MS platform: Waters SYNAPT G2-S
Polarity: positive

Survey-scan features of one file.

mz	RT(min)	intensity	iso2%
207.098	3.44	3.9e2	-
780.584	3.44	3.5e2	-
154.966	3.44	3.2e2	-
169.932	3.44	2.6e2	-
263.902	3.44	2.3e2	-
143.981	3.52	6.7e2	-
262.858	3.52	5.2e2	-
270.904	3.52	3.5e2	-
462.285	3.58	5.7e2	-
384.080	3.58	3.6e2	-
251.899	3.58	3.0e2	-
414.213	3.66	7.9e2	-
391.227	3.66	7.3e2	-
370.033	3.66	6.4e2	-
462.536	3.66	6.0e2	-
145.954	3.66	3.6e2	-
236.166	3.66	2.5e2	-
562.341	3.72	8.3e2	-
370.432	3.72	8.2e2	-
568.304	3.72	4.8e2	-
135.044	3.72	3.8e2	-
219.896	3.72	1.9e2	-
213.109	3.80	4.2e2	-
291.863	3.80	3.8e2	-
221.115	3.80	3.3e2	-
242.881	3.80	3.2e2	-
201.887	3.80	2.9e2	-
263.898	3.80	2.1e2	-
119.089	3.85	6.5e2	-
172.152	3.85	2.4e2	-
133.912	3.85	2.4e2	-
313.881	3.91	3.5e2	-
131.930	3.91	2.4e2	-
159.966	3.91	1.7e2	-
181.985	3.99	3.9e2	-
209.113	3.99	3.6e2	-
141.071	3.99	3.2e2	-
287.084	3.99	2.7e2	-
435.254	4.05	2.8e2	-
245.098	4.05	2.8e2	-
273.865	4.05	2.0e2	-
199.180	4.13	8.9e2	-
606.367	4.13	8.2e2	-
104.009	4.13	6.2e2	-
365.107	4.13	5.3e2	-
215.089	4.13	4.8e2	-
269.916	4.13	3.8e2	-
125.964	4.13	3.2e2	-
375.850	4.13	2.9e2	-
138.972	4.13	2.8e2	-
279.866	4.19	4.7e2	-
105.963	4.19	3.4e2	-
219.929	4.19	3.4e2	-
235.168	4.19	3.3e2	-
197.907	4.19	2.6e2	-
328.875	4.19	2.5e2	-
220.924	4.19	1.9e2	-
124.086	4.27	7.0e2	-
192.930	4.27	4.5e2	-
427.067	4.27	4.1e2	-
156.973	4.27	1.6e2	-
138.986	4.32	6.1e2	-
288.921	4.32	6.1e2	-
237.938	4.32	4.9e2	-
261.128	4.32	4.2e2	-
612.328	4.32	3.6e2	-
158.118	4.32	3.1e2	-
291.860	4.38	4.5e2	-
187.126	4.38	3.8e2	-
217.859	4.38	3.3e2	-
426.867	4.38	3.1e2	-
263.901	4.38	2.9e2	-
355.888	4.38	2.0e2	-
156.890	4.46	8.5e2	-
197.915	4.46	7.2e2	-
157.082	4.46	4.9e2	-
225.910	4.46	3.1e2	-
121.957	4.46	3.0e2	-
436.226	4.52	6.0e2	-
174.127	4.52	6.0e2	-
189.935	4.52	4.3e2	-
220.930	4.52	4.0e2	-
152.979	4.52	3.2e2	-
184.971	4.52	1.4e2	-
191.931	4.60	4.4e2	-
159.959	4.60	4.0e2	-
307.855	4.60	3.8e2	-
169.931	4.60	3.3e2	-
143.996	4.60	3.1e2	-
154.966	4.60	2.5e2	-
195.120	4.60	2.5e2	-
273.889	4.66	2.8e2	-
264.900	4.66	2.6e2	-
168.917	4.66	2.5e2	-
123.117	4.66	2.3e2	-
209.940	4.73	8.2e2	-
481.259	4.73	6.6e2	-
159.957	4.73	5.2e2	-
210.939	4.73	4.7e2	-
216.940	4.73	4.5e2	-
